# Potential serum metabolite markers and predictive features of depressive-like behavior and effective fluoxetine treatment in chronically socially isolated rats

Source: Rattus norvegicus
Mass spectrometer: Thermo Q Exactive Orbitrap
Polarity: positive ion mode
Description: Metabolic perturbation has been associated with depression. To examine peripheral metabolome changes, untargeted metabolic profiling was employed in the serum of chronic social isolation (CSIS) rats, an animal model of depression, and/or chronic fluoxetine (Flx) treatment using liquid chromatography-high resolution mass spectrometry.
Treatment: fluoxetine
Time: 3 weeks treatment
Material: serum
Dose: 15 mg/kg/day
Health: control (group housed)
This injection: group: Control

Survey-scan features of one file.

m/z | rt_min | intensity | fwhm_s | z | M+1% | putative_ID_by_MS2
197.1281 | 8.16 | 1.9e6 | 10 | - | - |
810.5998 | 8.22 | 1.2e8 | 10 | 1 | 49 | C46H85NO8P+
808.5832 | 8.22 | 3.9e7 | 10 | 1 | 50 |
806.5681 | 8.22 | 3.1e7 | 10 | 1 | 50 | PC 38:6, C46H80NO8P [M+H]+
834.5986 | 8.22 | 2.0e7 | 14 | 1 | 50 | C48H85NO8P+
836.6128 | 8.22 | 1.0e7 | 14 | 1 | 47 |
832.5812 | 8.22 | 4.5e6 | 10 | - | - | C46H84NNaO8P+
824.6134 | 8.22 | 2.2e6 | 10 | - | - |
782.5684 | 8.28 | 1.1e8 | 14 | 1 | 50 |
796.5831 | 8.28 | 7.5e6 | 10 | 1 | 48 | C45H83NO8P+
826.5928 | 8.28 | 5.6e6 | 10 | 1 | 52 |
794.6035 | 8.28 | 3.3e6 | 14 | - | - |
780.5520 | 8.28 | 1.8e6 | 14 | 1 | 45 |
824.5768 | 8.28 | 1.8e6 | 17 | 1 | 55 |
786.5993 | 8.33 | 7.1e7 | 10 | 1 | 47 | PC 36:2, C44H84NO8P [M+H]+
126.0660 | 8.33 | 7.9e6 | 10 | - | - | 5-methylcytosine, C5H7N3O [M+H]+
768.5877 | 8.33 | 1.8e6 | 13 | - | - |
758.5685 | 8.39 | 1.8e8 | 13 | 1 | 48 | PC 34:2, C42H80NO8P [M+H]+
76.0756 | 8.39 | 1.7e7 | 17 | 1 | 3 |
151.1438 | 8.39 | 8.6e6 | 10 | - | - | C6H19N2O2+
772.5831 | 8.39 | 5.5e6 | 13 | 1 | 45 |
744.5522 | 8.39 | 4.7e6 | 13 | 1 | 43 |
756.5515 | 8.39 | 2.5e6 | 17 | 1 | 44 |
730.5365 | 8.39 | 2.5e6 | 10 | 1 | 47 |
861.6667 | 8.39 | 2.0e6 | 10 | - | - |
746.5659 | 8.39 | 1.8e6 | 10 | 1 | 42 |
166.0859 | 8.44 | 4.0e8 | 13 | - | - | Phenylalanine, C9H11NO2 [M+H]+
120.0805 | 8.44 | 3.6e8 | 13 | 1 | 9 |
176.1131 | 8.44 | 6.5e7 | 13 | - | - |
129.1043 | 8.44 | 5.2e7 | 13 | - | - |
734.5673 | 8.44 | 2.2e7 | 13 | 1 | 43 |
144.0805 | 8.44 | 1.8e7 | 13 | - | - | C10H10N+
802.5929 | 8.44 | 7.3e6 | 13 | 1 | 45 |
798.5621 | 8.44 | 5.1e6 | 17 | 1 | 44 |
175.1097 | 8.44 | 4.4e6 | 13 | - | - |
732.5520 | 8.44 | 4.1e6 | 13 | 1 | 40 |
800.5764 | 8.44 | 3.7e6 | 13 | 1 | 52 |
104.1104 | 8.44 | 3.3e6 | 16 | - | - |
746.6031 | 8.44 | 3.2e6 | 13 | 1 | 48 |
104.1035 | 8.44 | 3.2e6 | 13 | - | - |
104.1096 | 8.44 | 3.2e6 | 13 | - | - |
149.0593 | 8.44 | 2.9e6 | 20 | - | - |
720.5515 | 8.44 | 2.6e6 | 10 | 1 | 34 |
546.2815 | 8.44 | 1.9e6 | 20 | 1 | 31 |
706.5363 | 8.44 | 1.8e6 | 10 | - | - |
119.0683 | 8.44 | 1.8e6 | 16 | - | - |
104.1068 | 8.50 | 5.5e8 | 13 | 1 | 0 |
105.1101 | 8.50 | 3.2e7 | 13 | 1 | 4 |
774.5619 | 8.50 | 1.5e7 | 13 | 1 | 45 |
84.0636 | 8.50 | 6.9e6 | 43 | - | - |
60.0809 | 8.50 | 2.4e6 | 13 | - | - |
720.5874 | 8.50 | 2.2e6 | 10 | 1 | 49 |
842.5876 | 8.50 | 1.8e6 | 16 | 1 | 50 |
204.1227 | 8.55 | 3.2e8 | 13 | 1 | 10 | Acetylcarnitine, C9H17NO4 [M+H]+
139.1185 | 8.55 | 9.5e6 | 20 | - | - |
814.5567 | 8.55 | 3.2e6 | 13 | 1 | 49 | C44H81NO10P+
858.5822 | 8.55 | 1.9e6 | 16 | 1 | 53 |
132.1016 | 8.61 | 1.1e9 | 10 | 1 | 7 |
86.0963 | 8.61 | 1.7e8 | 13 | 1 | 5 | C5H12N+
159.1124 | 8.61 | 8.7e6 | 13 | - | - | C7H15N2O2+
92.1100 | 8.61 | 7.8e6 | 10 | - | - |
830.5512 | 8.61 | 2.9e6 | 13 | 1 | 47 |
138.1153 | 8.61 | 2.4e6 | 10 | - | - |
114.0659 | 8.66 | 4.3e8 | 10 | 1 | 4 |
86.0962 | 8.66 | 1.0e8 | 13 | 1 | 9 | C5H12N+
61.0398 | 8.66 | 2.0e6 | 33 | - | - |
341.1558 | 8.71 | 7.5e7 | 13 | - | - |
238.0987 | 8.71 | 1.2e7 | 39 | 1 | 14 | Ketamine, C13H16ClNO [M+H]+
81.0446 | 8.71 | 7.2e6 | 33 | - | - | C4H5N2+
805.6195 | 8.71 | 2.1e6 | 10 | 1 | 59 |
112.0504 | 8.77 | 3.2e8 | 10 | 1 | 5 |
455.1875 | 8.77 | 1.1e8 | 10 | - | - | C18H27N6O8+
228.0973 | 8.77 | 7.1e7 | 10 | 1 | 10 | Deoxycytidine, C9H13N3O4 [M+H]+
807.6338 | 8.77 | 2.5e6 | 13 | - | - |
813.6818 | 8.83 | 2.5e7 | 13 | 1 | 56 | SM 42:2;O2, C47H93N2O6P [M+H]+
811.6663 | 8.83 | 1.4e7 | 13 | 1 | 53 | SM 42:3;O2, C47H91N2O6P [M+H]+
132.0973 | 8.83 | 4.7e6 | 23 | - | - |
148.0965 | 8.83 | 2.3e6 | 13 | - | - |
809.6504 | 8.83 | 2.0e6 | 13 | 1 | 50 |
799.6663 | 8.83 | 2.0e6 | 13 | 1 | 57 | C46H91N2O6P [M+H]+
147.1206 | 8.83 | 1.8e6 | 17 | - | - |
785.6506 | 8.88 | 2.8e6 | 13 | 1 | 54 |
787.6659 | 8.88 | 2.6e6 | 17 | 1 | 49 |
801.6816 | 8.88 | 1.7e6 | 17 | 1 | 47 |
703.5734 | 8.94 | 7.6e7 | 13 | 1 | 41 |
126.0660 | 8.94 | 2.5e7 | 10 | - | - |
258.1078 | 8.94 | 1.7e7 | 10 | - | - |
701.5572 | 8.94 | 8.0e6 | 13 | 1 | 41 | SM 34:2;O2, C39H77N2O6P [M+H]+
203.1386 | 8.94 | 3.6e6 | 13 | - | - |
731.6037 | 8.94 | 2.7e6 | 13 | 1 | 51 | C41H84N2O6P+
100.0755 | 8.94 | 2.7e6 | 23 | - | - |
262.1642 | 8.94 | 2.1e6 | 13 | 1 | 9 |
188.0704 | 8.99 | 3.6e8 | 10 | 1 | 12 |
205.0968 | 8.99 | 3.2e8 | 10 | 1 | 12 |
83.0603 | 8.99 | 1.3e8 | 13 | 1 | 0 |
146.0598 | 8.99 | 3.5e7 | 10 | - | - | C9H8NO+
118.0649 | 8.99 | 2.5e7 | 10 | - | - | C8H8N+
144.0805 | 8.99 | 2.2e7 | 10 | - | - | C10H10N+
159.0914 | 8.99 | 1.7e7 | 10 | - | - | C10H11N2+
132.0806 | 8.99 | 1.3e7 | 10 | - | - |
171.1125 | 8.99 | 8.1e6 | 10 | - | - |
170.0597 | 8.99 | 7.8e6 | 10 | - | - |
106.0861 | 8.99 | 5.4e6 | 10 | - | - | C4H12NO2+
130.0648 | 8.99 | 3.3e6 | 10 | - | - |
570.3548 | 9.05 | 4.9e6 | 16 | 1 | 39 |
184.0729 | 9.05 | 4.4e6 | 16 | 1 | 4 | C5H15NO4P+
130.0858 | 9.05 | 4.1e6 | 13 | 1 | 17 |
608.4638 | 9.05 | 2.1e6 | 10 | - | - |
544.3396 | 9.10 | 1.4e8 | 13 | 1 | 31 | LPC 20:4, C28H50NO7P [M+H]+
568.3386 | 9.10 | 1.1e7 | 13 | 1 | 36 | LPC 22:6, C30H50NO7P [M+H]+
550.3860 | 9.10 | 4.8e6 | 13 | 1 | 30 | LPC 20:1, C28H56NO7P [M+H]+
548.3704 | 9.10 | 3.7e6 | 13 | 1 | 31 |
538.3858 | 9.10 | 3.4e6 | 13 | 1 | 33 | LPC 19:0, C27H56NO7P [M+H]+
572.3705 | 9.10 | 2.3e6 | 16 | - | - | C30H55NO7P+
552.4021 | 9.10 | 2.1e6 | 13 | - | - |
524.3707 | 9.16 | 2.4e8 | 16 | 1 | 29 | LPC 18:0, C26H54NO7P [M+H]+
522.3551 | 9.16 | 8.6e7 | 13 | 1 | 28 | LPC 18:1, C26H52NO7P [M+H]+
520.3391 | 9.21 | 2.1e8 | 13 | 1 | 29 | LPC 18:2, C26H50NO7P [M+H]+
510.3544 | 9.21 | 1.6e7 | 16 | 1 | 29 |
496.3392 | 9.26 | 6.1e8 | 13 | 1 | 27 | LPC 16:0, C24H50NO7P [M+H]+
150.0580 | 9.26 | 1.3e8 | 13 | 1 | 6 | Methionine, C5H11NO2S [M+H]+
133.0315 | 9.26 | 2.7e7 | 13 | - | - | C5H9O2S+
494.3232 | 9.26 | 2.1e7 | 13 | 1 | 27 |
156.0717 | 9.26 | 2.0e7 | 13 | - | - |
518.3220 | 9.26 | 2.0e6 | 16 | 1 | 34 | C26H49NO7P+
124.0831 | 9.26 | 1.8e6 | 13 | - | - |
482.3234 | 9.32 | 2.6e7 | 13 | 1 | 25 |
83.0602 | 9.37 | 1.3e8 | 32 | 1 | 4 | C4H7N2+
468.3076 | 9.37 | 1.9e7 | 13 | 1 | 24 | LPC 14:0, C22H46NO7P [M+H]+
508.3750 | 9.37 | 1.3e7 | 13 | 1 | 29 |
186.1121 | 9.37 | 5.7e6 | 13 | 1 | 9 | C9H16NO3+
104.1068 | 9.37 | 3.1e6 | 19 | 1 | 7 |
560.3333 | 9.37 | 2.5e6 | 13 | 1 | 31 |
510.3917 | 9.37 | 2.5e6 | 13 | 1 | 34 |
482.3595 | 9.43 | 2.6e7 | 13 | 1 | 26 | LPC O-16:0, C24H52NO6P [M+H]+
271.1392 | 9.43 | 1.2e7 | 13 | - | - | C11H19N4O4+
177.1018 | 9.43 | 8.9e6 | 10 | - | - |
100.0754 | 9.43 | 4.1e6 | 16 | - | - |
248.1485 | 9.43 | 3.2e6 | 13 | 1 | 11 | CAR 4:0;O, C11H21NO5 [M+H]+
95.0602 | 9.43 | 2.9e6 | 59 | - | - | C5H7N2+
112.0503 | 9.48 | 8.8e7 | 10 | 1 | 5 |
244.0921 | 9.48 | 5.0e7 | 10 | 1 | 10 |
536.3333 | 9.48 | 3.3e6 | 13 | 1 | 31 |
168.0650 | 9.48 | 2.1e6 | 13 | - | - |
162.1121 | 9.53 | 5.4e8 | 10 | 1 | 8 | C7H16NO3+
72.0806 | 9.53 | 2.7e7 | 13 | - | - |
266.0738 | 9.53 | 2.4e6 | 13 | - | - |
118.0860 | 9.59 | 6.0e8 | 10 | 1 | 6 |
124.0998 | 9.59 | 2.8e7 | 10 | - | - |
148.0964 | 9.59 | 8.0e6 | 13 | - | - | Hydroxyisoleucine, C6H13NO3 [M+H]+
77.0911 | 9.59 | 5.8e6 | 10 | - | - |
298.1486 | 9.59 | 5.0e6 | 13 | - | - | C11H24NO8+
96.0805 | 9.59 | 2.7e6 | 10 | - | - | C6H10N+
119.0832 | 9.59 | 2.0e6 | 13 | - | - |
72.0807 | 9.64 | 1.2e8 | 10 | 1 | 5 |
130.0859 | 9.64 | 1.1e7 | 13 | 1 | 6 |
144.1015 | 9.64 | 4.9e6 | 13 | - | - |
167.0479 | 9.64 | 4.4e6 | 13 | - | - | C4H11N2O3S+
294.1536 | 9.64 | 3.2e6 | 19 | 1 | 14 | C12H24NO7+
118.0894 | 9.64 | 2.4e6 | 19 | - | - |
276.1432 | 9.64 | 1.8e6 | 19 | - | - | C12H22NO6+
158.1172 | 9.69 | 1.1e9 | 10 | 1 | 9 |
198.0967 | 9.69 | 2.2e7 | 19 | 1 | 7 |
261.1436 | 9.69 | 9.9e6 | 16 | 1 | 10 | C11H21N2O5+
119.0158 | 9.69 | 2.3e6 | 10 | - | - |
315.2268 | 9.75 | 5.1e7 | 10 | - | - |
158.1105 | 9.75 | 8.1e6 | 13 | - | - |
158.1240 | 9.75 | 8.0e6 | 13 | - | - |
60.0557 | 9.75 | 5.9e6 | 10 | - | - |
159.1144 | 9.75 | 4.0e6 | 13 | 1 | 5 |
158.1259 | 9.75 | 2.4e6 | 13 | - | - |
136.0424 | 9.75 | 1.9e6 | 10 | - | - |
81.0447 | 9.86 | 6.9e6 | 23 | - | - | C4H5N2+
144.1016 | 9.97 | 8.8e8 | 13 | 1 | 7 |
287.1955 | 9.97 | 3.3e7 | 13 | 1 | 14 |
182.0808 | 10.02 | 7.9e7 | 16 | 1 | 10 | Tyrosine, C9H11NO3 [M+H]+
261.1801 | 10.02 | 7.0e7 | 13 | 1 | 13 | C12H25N2O4+
136.0754 | 10.02 | 2.7e7 | 16 | 1 | 8 | C8H10NO+
130.0860 | 10.02 | 1.5e7 | 16 | 1 | 6 | C6H12NO2+
165.0542 | 10.02 | 1.4e7 | 16 | 1 | 11 | C9H9O3+
713.0645 | 10.02 | 1.2e7 | 23 | 1 | 11 |
123.0437 | 10.02 | 1.2e7 | 16 | 1 | 7 |
711.0675 | 10.02 | 1.0e7 | 23 | 1 | 13 |
119.0488 | 10.02 | 6.1e6 | 16 | 1 | 10 |
717.0585 | 10.02 | 5.3e6 | 23 | 1 | 8 |
709.0705 | 10.02 | 5.1e6 | 23 | 1 | 10 |
145.0990 | 10.02 | 5.0e6 | 16 | 1 | 3 |
147.0437 | 10.02 | 4.4e6 | 16 | - | - | C9H7O2+
118.0806 | 10.02 | 3.6e6 | 26 | - | - |
118.0654 | 10.02 | 2.6e6 | 16 | - | - |
177.0430 | 10.02 | 2.2e6 | 23 | - | - |
338.0491 | 10.02 | 1.8e6 | 23 | - | - |
179.0400 | 10.02 | 1.7e6 | 23 | - | - |
118.0860 | 10.07 | 1.3e9 | 16 | 1 | 0 |
235.1647 | 10.07 | 1.1e8 | 13 | 1 | 10 |
119.0893 | 10.07 | 7.3e7 | 16 | 1 | 8 |
192.1079 | 10.07 | 1.1e7 | 16 | - | - |
174.0845 | 10.07 | 1.7e6 | 16 | - | - |
138.0547 | 10.12 | 1.1e8 | 13 | 1 | 8 | C7H8NO2+
198.0968 | 10.12 | 1.9e7 | 13 | 1 | 7 |
118.0895 | 10.12 | 5.3e6 | 19 | 1 | 12 |
84.0638 | 10.12 | 3.6e6 | 22 | - | - |
118.0794 | 10.12 | 1.7e6 | 19 | - | - |
140.0679 | 10.18 | 3.6e6 | 16 | - | - |
257.1463 | 10.18 | 2.6e6 | 13 | - | - |
100.0755 | 10.18 | 2.3e6 | 26 | - | - |
122.0840 | 10.23 | 4.0e7 | 10 | - | - |
116.0652 | 10.23 | 2.9e6 | 10 | - | - |
84.9111 | 10.23 | 2.5e6 | 10 | - | - |
116.0704 | 10.28 | 8.8e8 | 13 | 1 | 0 | C5H10NO2+
117.0737 | 10.28 | 5.0e7 | 13 | 1 | 8 |
160.0964 | 10.28 | 1.1e7 | 13 | - | - |
104.0703 | 10.28 | 9.3e6 | 13 | - | - |
231.1333 | 10.28 | 4.6e6 | 10 | - | - |
75.0755 | 10.28 | 2.4e6 | 13 | - | - |
144.1016 | 10.34 | 5.3e7 | 13 | - | - |
105.0738 | 10.34 | 3.1e6 | 10 | - | - |
60.0558 | 10.34 | 2.7e6 | 13 | - | - |
83.0602 | 10.39 | 8.9e7 | 30 | - | - |
84.9111 | 10.39 | 4.4e6 | 13 | - | - |
100.0755 | 10.39 | 3.2e6 | 40 | - | - |
177.1342 | 10.39 | 2.6e6 | 16 | - | - |
178.0859 | 10.39 | 2.4e6 | 13 | - | - | C10H12NO2+
79.9895 | 10.39 | 2.3e6 | 10 | - | - |
86.9085 | 10.39 | 1.8e6 | 16 | - | - |
156.0418 | 10.45 | 1.4e7 | 10 | 1 | 6 |
95.0602 | 10.45 | 3.3e6 | 88 | - | - | C5H7N2+
182.0575 | 10.50 | 3.7e6 | 13 | 1 | 6 |
112.8955 | 10.56 | 1.9e6 | 13 | - | - |
458.7691 | 10.62 | 1.4e7 | 17 | 1 | 6 |
122.9243 | 10.67 | 7.8e7 | 17 | 1 | 1 |
79.9896 | 10.67 | 7.2e7 | 13 | 1 | 2 |
290.8465 | 10.67 | 4.6e7 | 17 | 1 | 3 |
206.8855 | 10.67 | 3.2e7 | 17 | 1 | 2 |
542.7304 | 10.67 | 1.1e7 | 17 | 1 | 6 |
374.8077 | 10.67 | 9.7e6 | 17 | 1 | 4 |
626.6912 | 10.67 | 5.2e6 | 17 | 1 | 8 |
710.6522 | 10.67 | 3.1e6 | 17 | 1 | 12 |
794.6134 | 10.67 | 2.4e6 | 10 | - | - |
796.6117 | 10.67 | 1.8e6 | 10 | - | - |
144.0475 | 10.73 | 1.7e6 | 17 | - | - |
265.1111 | 10.78 | 9.9e6 | 16 | 1 | 12 | Thiamine, C12H17N4OS [M]+
122.0711 | 10.78 | 4.2e6 | 16 | - | - |
144.1017 | 10.84 | 3.5e6 | 13 | 1 | 7 |
132.1017 | 10.84 | 3.0e6 | 26 | - | - | C6H14NO2+
157.0971 | 10.84 | 1.7e6 | 16 | - | - | C7H13N2O2+
83.0602 | 10.89 | 8.9e7 | 19 | - | - |
229.1540 | 10.89 | 5.2e6 | 19 | 1 | 11 | C11H21N2O3+
200.0679 | 10.89 | 5.1e6 | 23 | 1 | 7 |
162.1030 | 10.89 | 4.7e6 | 16 | - | - |
117.0656 | 10.89 | 3.2e6 | 13 | - | - |
162.1121 | 10.94 | 2.0e9 | 13 | 1 | 7 | C7H16NO3+
323.2165 | 10.94 | 1.8e7 | 13 | 1 | 12 |
163.1094 | 10.94 | 7.4e6 | 13 | 1 | 6 |
103.0388 | 10.94 | 3.0e6 | 13 | - | - |
102.0912 | 10.94 | 2.2e6 | 13 | - | - | C5H12NO+
247.1392 | 10.94 | 1.9e6 | 13 | - | - |
189.1228 | 11.00 | 3.3e6 | 13 | - | - |
74.0963 | 11.05 | 1.9e6 | 33 | - | - |
126.0218 | 11.11 | 2.0e7 | 13 | - | - | C2H7NO3S [M+H]+
105.0416 | 11.11 | 1.3e7 | 13 | - | - |
90.9759 | 11.11 | 8.4e6 | 10 | - | - |
184.0939 | 11.11 | 3.9e6 | 19 | - | - |
148.0036 | 11.16 | 6.9e6 | 10 | - | - |
211.0120 | 11.16 | 4.9e6 | 10 | - | - |
226.9511 | 11.21 | 2.1e8 | 45 | 1 | 4 |
90.9765 | 11.21 | 1.4e8 | 10 | 1 | 1 |
362.9256 | 11.21 | 6.3e7 | 45 | - | - |
430.9131 | 11.21 | 5.9e7 | 45 | - | - |
294.9383 | 11.21 | 4.3e7 | 49 | 1 | 5 |
498.9004 | 11.21 | 4.2e7 | 45 | - | - |
132.0030 | 11.21 | 3.3e7 | 23 | - | - |
566.8876 | 11.21 | 3.1e7 | 45 | 1 | 9 |
634.8748 | 11.21 | 2.5e7 | 42 | - | - |
702.8620 | 11.21 | 1.7e7 | 36 | - | - |
305.9599 | 11.21 | 1.6e7 | 10 | - | - |
770.8492 | 11.21 | 1.3e7 | 36 | - | - |
237.9727 | 11.21 | 8.0e6 | 10 | - | - |
373.9472 | 11.21 | 7.2e6 | 10 | - | - |
441.9346 | 11.21 | 6.8e6 | 10 | - | - |
509.9222 | 11.21 | 6.6e6 | 10 | - | - |
240.9666 | 11.21 | 6.1e6 | 49 | - | - |
577.9091 | 11.21 | 5.0e6 | 10 | - | - |
376.9411 | 11.21 | 3.4e6 | 49 | 1 | 7 |
713.8839 | 11.21 | 2.9e6 | 10 | - | - |
135.0026 | 11.21 | 2.8e6 | 49 | - | - |
176.0291 | 11.21 | 2.6e6 | 13 | - | - |
219.1336 | 11.21 | 2.4e6 | 13 | - | - |
159.9672 | 11.21 | 2.2e6 | 45 | - | - |
64.0160 | 11.27 | 2.8e8 | 13 | 1 | 3 |
106.0455 | 11.27 | 9.5e6 | 39 | 1 | 2 |
134.0186 | 11.32 | 4.1e7 | 13 | - | - |
269.9931 | 11.32 | 2.4e7 | 13 | - | - |
300.0036 | 11.32 | 2.2e7 | 13 | - | - |
120.0654 | 11.32 | 1.1e7 | 13 | 1 | 4 | C4H10NO3+
473.9551 | 11.32 | 8.2e6 | 13 | - | - |
405.9677 | 11.32 | 7.8e6 | 13 | - | - |
367.9908 | 11.32 | 7.2e6 | 13 | - | - |
232.0164 | 11.32 | 6.9e6 | 13 | - | - |
503.9655 | 11.32 | 6.6e6 | 13 | - | - |
435.9783 | 11.32 | 6.6e6 | 13 | - | - |
541.9427 | 11.32 | 6.3e6 | 13 | - | - |
337.9804 | 11.32 | 5.8e6 | 13 | - | - |
571.9528 | 11.32 | 4.9e6 | 13 | - | - |
609.9296 | 11.32 | 4.8e6 | 13 | - | - |
677.9166 | 11.32 | 4.0e6 | 13 | - | - |
202.0060 | 11.32 | 3.8e6 | 13 | - | - |
81.0447 | 11.32 | 3.7e6 | 26 | - | - |
639.9400 | 11.32 | 3.6e6 | 13 | - | - |
745.9039 | 11.32 | 3.2e6 | 13 | - | - |
165.0325 | 11.32 | 3.2e6 | 13 | - | - |
172.9795 | 11.32 | 2.7e6 | 45 | 1 | 4 |
707.9272 | 11.32 | 2.6e6 | 13 | - | - |
813.8912 | 11.32 | 2.6e6 | 13 | - | - |
169.0395 | 11.32 | 2.1e6 | 13 | - | - |
775.9147 | 11.32 | 2.0e6 | 13 | - | - |
154.0577 | 11.32 | 2.0e6 | 10 | - | - |
64.0159 | 11.38 | 3.2e8 | 20 | 1 | 3 |
90.0549 | 11.38 | 2.7e7 | 16 | 1 | 8 |
308.9538 | 11.38 | 2.2e6 | 45 | 1 | 9 |
226.9465 | 11.38 | 2.0e6 | 23 | - | - |
132.0766 | 11.43 | 2.0e8 | 10 | 1 | 4 | C4H10N3O2+
154.0585 | 11.43 | 3.9e7 | 10 | 1 | 4 |
176.0404 | 11.43 | 3.0e7 | 13 | - | - |
136.0480 | 11.43 | 2.0e7 | 10 | - | - |
312.0148 | 11.43 | 7.2e6 | 13 | - | - |
219.0712 | 11.43 | 6.5e6 | 13 | - | - |
197.0894 | 11.43 | 5.0e6 | 13 | - | - |
244.0276 | 11.43 | 4.2e6 | 13 | - | - |
380.0020 | 11.43 | 3.4e6 | 13 | - | - |
175.1075 | 11.43 | 2.6e6 | 13 | - | - |
648.8904 | 11.43 | 2.0e6 | 42 | - | - |
838.8364 | 11.49 | 8.1e6 | 36 | 1 | 15 |
736.8556 | 11.49 | 2.7e6 | 32 | 1 | 17 |
668.8684 | 11.49 | 2.3e6 | 36 | - | - |
144.1017 | 11.49 | 2.3e6 | 13 | - | - | C7H14NO2+
64.0159 | 11.54 | 2.4e8 | 19 | - | - |
90.0549 | 11.54 | 5.3e6 | 19 | - | - |
804.8430 | 11.54 | 2.9e6 | 36 | 1 | 16 |
872.8302 | 11.54 | 1.7e6 | 23 | 1 | 17 |
129.0655 | 11.70 | 1.3e7 | 13 | 1 | 17 | C5H9N2O2+
214.0058 | 11.70 | 1.2e7 | 10 | 1 | 5 |
192.0239 | 11.70 | 1.0e7 | 10 | - | - |
281.9929 | 11.70 | 9.8e6 | 10 | 1 | 5 |
118.0609 | 11.70 | 9.0e6 | 13 | - | - |
417.9676 | 11.70 | 4.2e6 | 10 | - | - |
349.9802 | 11.70 | 4.1e6 | 10 | - | - |
162.0247 | 11.70 | 3.8e6 | 13 | - | - |
90.0548 | 11.70 | 3.7e6 | 32 | - | - |
485.9548 | 11.70 | 3.2e6 | 10 | - | - |
140.0428 | 11.70 | 2.5e6 | 13 | - | - |
553.9420 | 11.70 | 2.4e6 | 10 | - | - |
621.9295 | 11.70 | 2.0e6 | 10 | - | - |
173.0294 | 11.75 | 1.4e7 | 13 | - | - |
148.0601 | 11.75 | 6.4e6 | 10 | - | - | C5H9NO4 [M+H]+
309.0036 | 11.75 | 2.8e6 | 13 | - | - |
83.0603 | 11.86 | 7.9e7 | 39 | - | - |
462.9891 | 11.91 | 2.7e6 | 10 | - | - |
230.0953 | 11.91 | 1.8e6 | 13 | 1 | 10 | Ergothioneine, C9H16N3O2S [M]+
327.0144 | 11.97 | 1.1e7 | 13 | 1 | 7 |
259.0271 | 11.97 | 1.1e7 | 13 | - | - |
81.0446 | 11.97 | 7.2e6 | 42 | - | - | C4H5N2+
76.0391 | 11.97 | 4.7e6 | 13 | 1 | 11 |
395.0018 | 11.97 | 3.7e6 | 10 | - | - |
252.0771 | 11.97 | 2.0e6 | 16 | - | - |
147.0762 | 12.02 | 2.0e8 | 13 | 1 | 6 | Glutamine, C5H10N2O3 [M+H]+
130.0497 | 12.02 | 1.5e8 | 13 | 1 | 6 |
191.0400 | 12.02 | 1.1e8 | 10 | 1 | 5 |
169.0580 | 12.02 | 4.2e7 | 13 | 1 | 5 | C5H10N2O3 [M+Na]+
359.0904 | 12.02 | 1.7e7 | 10 | - | - |
84.0442 | 12.02 | 1.1e7 | 13 | - | - | C4H6NO+
171.0760 | 12.02 | 9.1e6 | 13 | 1 | 8 |
337.1084 | 12.02 | 8.4e6 | 10 | - | - |
120.0030 | 12.02 | 5.8e6 | 13 | - | - |
151.0475 | 12.02 | 4.0e6 | 13 | - | - |
101.0708 | 12.02 | 2.0e6 | 13 | - | - |
152.0315 | 12.02 | 1.8e6 | 13 | - | - |
148.0732 | 12.02 | 1.7e6 | 13 | - | - |
238.0988 | 12.08 | 9.1e6 | 320 | 1 | 13 | Ketamine, C13H16ClNO [M+H]+
188.0349 | 12.08 | 6.9e6 | 13 | 1 | 5 |
210.0167 | 12.08 | 5.4e6 | 13 | - | - |
95.0602 | 12.08 | 2.8e6 | 287 | - | - | C5H7N2+
149.0264 | 12.08 | 1.9e6 | 10 | - | - | C5H9O3S+
120.0653 | 12.08 | 1.8e6 | 62 | - | - | C4H10NO3+
83.0602 | 12.13 | 7.5e7 | 20 | 1 | 5 |
106.0490 | 12.13 | 9.6e6 | 16 | - | - | C3H7NO3 [M+H]+
133.0605 | 12.19 | 4.4e7 | 13 | 1 | 4 |
150.0135 | 12.19 | 7.5e6 | 13 | 1 | 3 |
177.0243 | 12.19 | 7.2e6 | 13 | - | - |
81.0447 | 12.19 | 7.2e6 | 26 | - | - | C4H5N2+
118.0861 | 12.19 | 5.2e6 | 56 | 1 | 5 |
155.0424 | 12.19 | 2.3e6 | 10 | - | - |
87.0551 | 12.19 | 2.0e6 | 13 | - | - |
212.1001 | 12.24 | 1.0e7 | 10 | - | - |
190.1182 | 12.24 | 6.9e6 | 10 | - | - |
88.0391 | 12.24 | 4.1e6 | 13 | 1 | 3 |
110.0567 | 12.24 | 3.7e6 | 13 | - | - |
107.0530 | 12.24 | 2.9e6 | 13 | - | - |
60.0446 | 12.24 | 2.6e6 | 13 | - | - |
173.0917 | 12.24 | 2.2e6 | 13 | - | - | C7H13N2O3+
